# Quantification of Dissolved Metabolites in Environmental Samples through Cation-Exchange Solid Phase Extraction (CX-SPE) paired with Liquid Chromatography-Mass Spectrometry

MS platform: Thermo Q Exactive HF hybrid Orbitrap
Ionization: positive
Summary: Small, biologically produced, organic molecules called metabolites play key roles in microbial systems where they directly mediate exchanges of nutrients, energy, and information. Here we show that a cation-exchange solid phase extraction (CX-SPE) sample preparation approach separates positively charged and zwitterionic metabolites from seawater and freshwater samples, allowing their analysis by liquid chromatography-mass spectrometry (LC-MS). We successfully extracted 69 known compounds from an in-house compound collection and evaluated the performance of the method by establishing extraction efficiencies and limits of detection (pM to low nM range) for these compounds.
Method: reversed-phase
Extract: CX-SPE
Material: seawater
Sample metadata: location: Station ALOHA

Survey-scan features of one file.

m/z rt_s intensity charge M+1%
118.065 37 2.0e7 1 9
102.034 37 7.4e6 - -
154.990 37 1.7e6 - -
111.021 37 1.0e6 - -
214.089 38 1.1e8 1 11
164.921 38 2.0e7 - -
158.027 38 6.9e6 1 5
141.000 38 4.0e6 - -
215.090 38 7.1e5 - -
222.879 38 2.4e6 - -
280.838 38 1.3e6 - -
185.115 38 9.1e5 - -
282.835 38 8.2e5 - -
420.885 38 7.8e5 - -
362.926 38 7.6e5 - -
348.825 38 7.0e5 - -
142.948 38 2.6e6 - -
151.035 38 6.6e5 - -
338.796 38 6.5e5 - -
340.793 38 6.1e5 - -
164.930 39 5.8e6 - -
326.805 39 1.2e6 - -
222.889 39 1.2e6 - -
442.723 39 1.2e6 - -
280.847 39 1.0e6 - -
498.684 39 9.6e5 - -
338.806 39 7.5e5 - -
558.640 39 7.2e5 - -
340.803 39 7.0e5 - -
282.844 39 6.3e5 - -
556.643 39 6.3e5 - -
256.821 39 9.6e6 - -
314.779 39 7.6e6 - -
254.824 39 7.6e6 - -
372.738 39 5.8e6 - -
196.865 39 5.4e6 - -
198.862 39 5.1e6 - -
316.776 39 5.0e6 - -
430.697 39 4.9e6 - -
258.818 39 4.8e6 - -
432.694 39 4.7e6 - -
374.735 39 4.7e6 - -
312.782 39 4.7e6 - -
138.906 39 4.1e6 - -
490.653 39 3.3e6 - -
488.655 39 3.0e6 - -
370.741 39 3.0e6 - -
140.903 39 2.7e6 - -
434.691 39 2.5e6 - -
382.767 39 2.4e6 - -
428.700 39 2.2e6 - -
548.611 39 2.1e6 - -
492.650 39 2.1e6 - -
376.732 39 2.0e6 - -
200.859 39 1.7e6 - -
546.614 39 1.6e6 - -
550.608 39 1.6e6 - -
606.570 39 1.5e6 - -
318.774 39 1.5e6 - -
608.567 39 1.2e6 - -
486.658 39 1.1e6 - -
260.815 39 1.0e6 - -
604.573 39 1.0e6 - -
500.681 39 9.2e5 - -
782.443 39 8.9e5 - -
494.647 39 8.7e5 - -
780.446 39 8.2e5 - -
438.728 39 8.1e5 - -
436.688 39 8.0e5 - -
784.440 39 7.5e5 - -
388.712 39 7.3e5 - -
552.605 39 6.9e5 - -
777.487 39 6.8e5 - -
390.709 39 6.7e5 - -
610.564 39 6.6e5 - -
775.490 39 6.5e5 - -
330.753 39 6.4e5 - -
446.671 39 6.2e5 - -
544.617 39 6.1e5 - -
772.532 39 6.1e5 - -
96.922 40 1.6e6 - -
299.882 40 7.4e5 - -
272.795 40 7.2e5 - -
183.965 40 4.6e6 - -
264.853 40 2.6e6 - -
324.808 40 2.5e6 - -
322.811 40 1.9e6 - -
440.726 40 1.6e6 - -
384.764 40 1.5e6 - -
380.770 40 1.3e6 - -
184.949 40 6.8e5 - -
241.924 40 6.1e5 - -
206.894 40 6.3e6 - -
208.891 40 4.1e6 - -
266.850 40 2.9e6 - -
392.796 40 2.4e6 - -
332.840 40 2.1e6 - -
390.798 40 1.8e6 - -
334.837 40 1.8e6 - -
450.754 40 1.4e6 - -
394.793 40 1.1e6 - -
508.713 40 9.6e5 - -
448.757 40 9.4e5 - -
452.751 40 9.1e5 - -
458.786 40 9.0e5 - -
518.742 40 8.6e5 - -
268.847 40 7.9e5 - -
510.710 40 6.9e5 - -
210.888 40 6.4e5 - -
216.923 41 1.7e7 1 2
236.072 41 8.4e6 1 11
342.869 41 2.7e6 - -
274.881 41 2.4e6 - -
410.856 41 2.3e6 - -
400.827 41 2.1e6 - -
402.824 41 2.0e6 - -
344.866 41 1.7e6 - -
276.878 41 1.5e6 - -
412.853 41 1.4e6 - -
460.783 41 1.2e6 - -
470.812 41 1.2e6 - -
468.815 41 1.1e6 - -
148.935 41 8.9e5 - -
528.771 41 7.6e5 - -
526.774 41 6.8e5 - -
536.802 41 6.7e5 - -
404.822 41 6.6e5 - -
538.800 41 6.1e5 - -
158.964 41 6.4e6 - -
90.977 41 6.1e6 - -
352.898 41 3.4e6 - -
420.885 41 2.6e6 - -
144.063 41 1.7e6 - -
284.910 41 1.7e6 - -
488.873 41 1.3e6 - -
232.897 41 1.2e6 - -
354.895 41 1.1e6 - -
478.844 41 1.1e6 - -
137.038 41 8.2e5 - -
546.831 41 8.1e5 - -
157.047 41 7.7e5 - -
252.045 41 7.7e5 - -
281.843 41 7.7e5 - -
422.882 41 7.6e5 - -
283.840 41 7.5e5 - -
480.841 41 7.4e5 - -
129.052 41 7.4e5 - -
419.815 41 7.1e5 - -
226.951 41 2.0e7 1 3
133.983 41 3.7e6 - -
379.916 41 2.8e6 - -
369.888 41 2.8e6 - -
233.913 41 2.7e6 - -
362.926 41 2.5e6 - -
301.900 41 2.4e6 - -
437.875 41 2.3e6 - -
294.939 41 2.0e6 - -
185.042 41 1.9e6 1 6
430.914 41 1.7e6 - -
172.094 41 1.7e6 - -
505.863 41 1.5e6 - -
242.925 41 1.4e6 - -
427.846 41 1.3e6 - -
291.871 41 1.2e6 - -
359.859 41 1.1e6 - -
269.957 41 1.1e6 - -
361.856 41 8.5e5 - -
495.834 41 8.4e5 - -
293.868 41 8.2e5 - -
429.844 41 8.1e5 - -
439.872 41 8.0e5 - -
223.884 41 7.5e5 - -
563.821 41 6.6e5 - -
445.133 41 6.6e5 - -
243.942 41 1.3e7 - -
175.954 41 3.4e6 - -
328.919 41 3.2e6 - -
311.929 41 3.0e6 - -
396.907 41 2.7e6 - -
318.890 41 2.3e6 - -
386.878 41 2.0e6 - -
464.894 41 1.7e6 - -
454.865 41 1.6e6 - -
165.925 41 1.3e6 - -
259.916 41 8.3e5 - -
140.068 41 8.1e5 - -
376.849 41 7.9e5 - -
320.887 41 6.9e5 - -
388.875 41 6.1e5 - -
107.967 42 1.9e7 - -
260.932 42 4.2e6 - -
250.903 42 3.5e6 - -
345.909 42 2.8e6 - -
146.082 42 1.6e6 - -
308.862 42 1.5e6 - -
393.839 42 1.5e6 - -
403.868 42 1.4e6 - -
430.887 42 1.3e6 - -
252.900 42 1.0e6 - -
310.859 42 9.7e5 - -
395.836 42 9.3e5 - -
478.817 42 9.2e5 - -
563.795 42 7.1e5 - -
480.814 42 6.4e5 - -
277.922 42 1.1e7 - -
362.900 42 8.6e6 - -
192.944 42 7.4e6 - -
335.881 42 4.6e6 - -
447.877 42 4.2e6 - -
420.858 42 3.6e6 - -
505.836 42 2.7e6 - -
590.814 42 2.2e6 - -
532.855 42 2.0e6 - -
98.058 42 1.6e6 - -
122.081 42 1.5e6 - -
337.878 42 1.4e6 - -
422.855 42 1.1e6 - -
378.874 42 1.1e6 - -
293.896 42 1.0e6 - -
93.074 42 9.7e5 - -
507.833 42 9.6e5 - -
617.833 42 9.0e5 - -
146.980 42 9.0e5 - -
675.791 42 8.3e5 - -
463.851 42 6.6e5 - -
135.047 42 1.6e7 1 5
377.146 42 6.6e6 - -
150.113 42 4.6e6 1 5
106.087 42 2.9e6 1 4
144.982 42 2.1e6 - -
462.124 42 2.1e6 - -
160.097 42 1.4e6 1 8
121.032 42 1.3e6 - -
148.097 42 1.1e6 - -
178.107 42 9.8e5 - -
547.101 42 9.4e5 - -
249.898 42 8.1e5 - -
104.071 42 7.4e5 - -
376.142 42 7.2e5 - -
360.969 42 7.0e5 - -
334.876 42 6.6e5 - -
130.050 42 6.1e5 - -
124.100 43 4.9e7 1 0
118.086 43 1.7e7 1 5
162.112 43 2.3e6 1 8
275.991 43 1.4e6 - -
169.072 43 1.1e6 - -
148.060 43 1.0e6 - -
123.115 43 8.3e6 1 5
116.071 43 6.5e6 1 4
199.169 43 5.0e6 1 3
372.190 43 2.2e6 - -
270.922 43 1.8e6 - -
193.155 43 1.5e6 1 9
355.900 43 1.4e6 - -
184.003 43 1.2e6 - -
123.097 43 1.1e6 - -
276.975 43 8.3e5 - -
102.092 43 2.2e6 1 6
122.108 43 1.9e6 - -
132.077 43 1.8e6 - -
274.122 43 6.5e5 - -
185.944 44 7.5e6 - -
117.066 44 1.0e6 - -
151.144 44 2.6e7 1 7
166.107 44 1.4e6 1 8
180.989 44 1.3e6 - -
348.900 44 1.1e6 - -
343.944 44 8.4e5 - -
117.049 44 6.0e6 1 1
98.985 44 1.7e6 - -
126.137 45 7.0e6 1 5
261.981 45 1.1e6 - -
256.080 45 5.9e6 1 7
216.142 46 9.6e6 1 10
217.148 46 3.0e6 1 11
130.086 46 2.4e6 1 6
188.092 46 1.4e6 1 12
144.102 46 1.3e6 1 8
182.015 46 6.1e6 1 10
97.084 46 2.2e6 - -
139.143 46 8.9e5 - -
129.102 46 7.9e5 - -
131.082 46 7.4e5 - -
98.091 46 6.9e5 - -
158.003 46 6.6e5 - -
181.011 46 1.9e8 1 0
180.008 46 3.4e6 - -
143.083 46 1.9e6 - -
113.071 46 6.9e5 - -
102.034 46 2.4e6 - -
138.974 46 2.4e6 - -
321.078 46 1.7e6 1 26
361.016 46 6.9e5 - -
154.990 47 1.9e6 - -
202.993 47 1.4e6 - -
127.050 47 6.5e5 - -
110.020 47 1.7e6 - -
120.024 47 1.3e6 - -
143.040 47 1.2e6 - -
267.139 47 1.1e6 - -
188.062 47 7.7e5 - -
145.035 47 7.5e5 - -
136.994 47 5.5e6 1 4
127.073 47 4.2e6 - -
139.018 47 8.2e5 - -
118.123 47 6.4e5 - -
143.083 48 1.7e6 - -
201.033 48 6.0e5 - -
112.062 48 6.8e5 - -
375.038 48 2.4e6 1 12
216.518 48 9.9e5 2 19
97.040 48 6.6e5 - -
353.056 49 4.4e7 1 11
237.031 49 1.6e6 2 15
141.047 49 1.4e6 1 7
352.059 49 1.2e6 - -
225.523 50 9.3e5 2 14
155.081 50 1.2e6 1 7
167.013 51 3.1e6 - -
158.961 51 9.7e5 - -
142.080 52 5.0e7 1 8
141.074 53 1.6e8 1 7
138.055 53 8.2e6 1 7
281.140 53 4.5e6 - -
282.147 53 2.7e6 1 13
97.084 53 2.7e6 - -
163.056 53 2.7e6 1 6
98.091 53 1.0e6 - -
164.062 53 8.5e5 - -
99.056 53 2.2e6 1 4
214.090 53 9.0e7 1 11
158.027 53 5.0e6 - -
231.116 53 1.2e6 1 13
295.006 53 6.1e5 - -
95.050 54 6.4e6 1 7
146.092 54 1.1e6 - -
159.969 54 7.0e5 - -
116.071 54 4.0e7 1 5
153.074 54 2.2e7 1 5
230.048 54 8.9e6 1 9
133.099 54 3.2e6 1 6
98.061 54 1.8e6 - -
154.077 54 1.8e6 - -
172.088 54 1.8e6 1 17
127.087 54 6.7e5 - -
171.084 54 2.1e7 1 6
132.102 54 1.0e7 1 6
166.086 54 6.2e6 1 9
194.118 54 1.4e6 - -
195.027 54 1.1e6 - -
216.033 54 9.9e5 - -
94.066 54 7.6e5 - -
154.050 54 7.0e5 - -
117.041 55 9.3e6 1 9
96.045 55 7.8e6 1 4
158.154 55 2.4e6 - -
124.040 55 1.6e6 - -
208.097 55 6.8e5 - -
202.017 55 5.1e7 1 7
139.050 55 4.2e6 1 5
117.103 55 3.3e6 1 5
322.017 55 2.5e6 1 10
224.128 55 2.5e6 1 10
403.027 55 1.5e6 - -
482.001 55 1.4e6 1 16
110.060 55 1.2e6 - -
337.990 55 1.0e6 1 11
160.097 55 8.6e5 - -
563.026 55 8.6e5 1 16
219.044 55 8.5e5 - -
105.049 55 7.2e5 - -
243.044 55 7.1e5 - -
420.053 55 6.7e5 - -
202.180 55 1.9e7 1 12
116.035 55 1.4e7 - -
136.062 55 1.6e6 - -
403.043 55 1.5e6 1 15
140.071 55 9.2e5 - -
104.043 55 8.4e5 - -
142.086 55 6.0e5 - -
140.034 55 1.1e6 - -
363.044 55 8.9e5 1 15
97.077 55 7.7e5 - -
122.033 55 6.0e5 - -
155.054 56 1.3e7 1 4
152.071 56 1.8e6 - -
114.055 56 1.3e6 - -
168.123 56 1.1e6 - -
151.097 56 4.1e6 1 5
173.079 56 3.2e6 1 6
196.155 56 1.7e6 1 8
152.057 56 7.1e5 - -
100.076 56 1.4e6 1 4
125.071 56 1.2e6 1 6
99.045 56 8.8e5 - -
107.050 56 8.4e5 - -
145.035 57 1.0e6 - -
128.071 57 9.2e5 - -
145.097 57 8.9e5 - -
